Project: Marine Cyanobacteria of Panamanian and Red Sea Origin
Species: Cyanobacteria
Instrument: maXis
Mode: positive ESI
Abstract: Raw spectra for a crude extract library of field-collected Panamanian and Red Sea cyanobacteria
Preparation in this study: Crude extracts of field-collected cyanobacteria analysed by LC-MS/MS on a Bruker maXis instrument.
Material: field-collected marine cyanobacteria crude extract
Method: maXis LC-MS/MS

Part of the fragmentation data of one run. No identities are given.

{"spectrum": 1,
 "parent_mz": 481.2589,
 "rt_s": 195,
 "mz_array": [123.0394,211.0980,441.9703,481.2619],
 "intensity_array": [115,54,85,999]}

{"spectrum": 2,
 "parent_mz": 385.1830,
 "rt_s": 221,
 "mz_array": [102.9822,135.0787,156.1358,178.1194,183.1506,205.1306,206.1338,206.1882,215.0983,223.1316,337.1850,385.1801],
 "intensity_array": [46,57,67,122,206,999,142,48,49,35,38,70]}

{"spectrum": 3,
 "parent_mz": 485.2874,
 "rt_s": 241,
 "mz_array": [209.1303,211.1517,227.1414,256.1857,319.2427,337.2532,412.2839,413.2744,430.2951,431.2987,432.3071,448.3078,449.3118,458.6700,466.3161,467.3115,476.7888,485.2871],
 "intensity_array": [221,218,286,218,323,409,698,824,553,224,338,415,209,218,999,415,470,768]}

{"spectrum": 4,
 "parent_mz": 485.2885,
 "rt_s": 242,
 "mz_array": [142.8522,158.0823,198.1350,213.1633,295.2394,318.1995,337.2550,351.0244,412.2835,413.2761,414.2896,430.2957,431.2942,448.3067,466.3180,467.3211,483.2565,485.2854],
 "intensity_array": [190,240,176,190,176,234,999,185,606,360,278,510,176,272,788,437,223,559]}

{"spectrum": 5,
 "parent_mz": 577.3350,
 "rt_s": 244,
 "mz_array": [147.1002,215.0398,245.1646,246.1666,273.1609,317.1174,365.1539,504.2690,533.2284,577.3363],
 "intensity_array": [63,69,999,110,82,52,47,67,40,609]}

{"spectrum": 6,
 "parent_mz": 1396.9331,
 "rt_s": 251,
 "mz_array": [337.2558,412.2842,413.2880,430.2943,431.2970,448.3057,449.3060,450.3134,466.3160,467.3172,468.3208,931.6243,932.6300,933.6309,934.6268,1396.9362],
 "intensity_array": [47,417,161,746,200,503,170,43,999,319,32,704,598,264,44,88]}

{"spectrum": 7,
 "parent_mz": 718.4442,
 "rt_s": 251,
 "mz_array": [319.2399,320.2429,337.2506,338.2548,412.2847,413.2855,414.2930,430.2946,431.2937,448.3073,466.3139,467.3166,485.7935,488.3014,504.2638,505.2642,522.2805,718.4465],
 "intensity_array": [151,110,300,140,879,150,91,305,126,347,455,168,111,86,999,403,123,283]}

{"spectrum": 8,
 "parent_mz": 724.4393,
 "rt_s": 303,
 "mz_array": [151.1462,207.1057,241.0810,358.2287,363.2708,437.1941,438.1961,439.2062,440.2018,471.8734],
 "intensity_array": [62,53,53,84,37,999,400,112,45,66]}

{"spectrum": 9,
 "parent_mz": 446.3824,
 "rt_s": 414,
 "mz_array": [139.0742,156.0767,188.0521,215.0850,221.1378,227.1263,315.1781,316.1810,337.1566,446.3827],
 "intensity_array": [282,339,201,186,249,215,664,201,397,999]}

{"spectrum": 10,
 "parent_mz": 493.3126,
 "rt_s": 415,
 "mz_array": [75.9468,112.0489,127.0330,155.0695,171.0623,186.0867,199.0864,200.1036,215.0844,230.1093,243.1248,259.1144,287.1459,288.1485,381.1871,382.1914,473.3359,493.3134],
 "intensity_array": [10,8,8,15,30,8,9,13,8,24,21,8,20,16,9,14,12,999]}

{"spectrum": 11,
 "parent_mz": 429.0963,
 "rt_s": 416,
 "mz_array": [92.0566,134.0964,137.0589,145.0373,173.0370,175.0341,188.0507,209.0127,211.0100,213.0101,214.0098,219.0952,220.0932,223.1316,315.1778,427.2636,427.2988,429.0982],
 "intensity_array": [66,409,75,100,367,71,84,837,559,114,86,999,141,68,126,83,140,75]}

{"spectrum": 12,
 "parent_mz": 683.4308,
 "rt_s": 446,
 "mz_array": [126.1340,228.1434,361.2420,683.4341],
 "intensity_array": [72,70,62,999]}
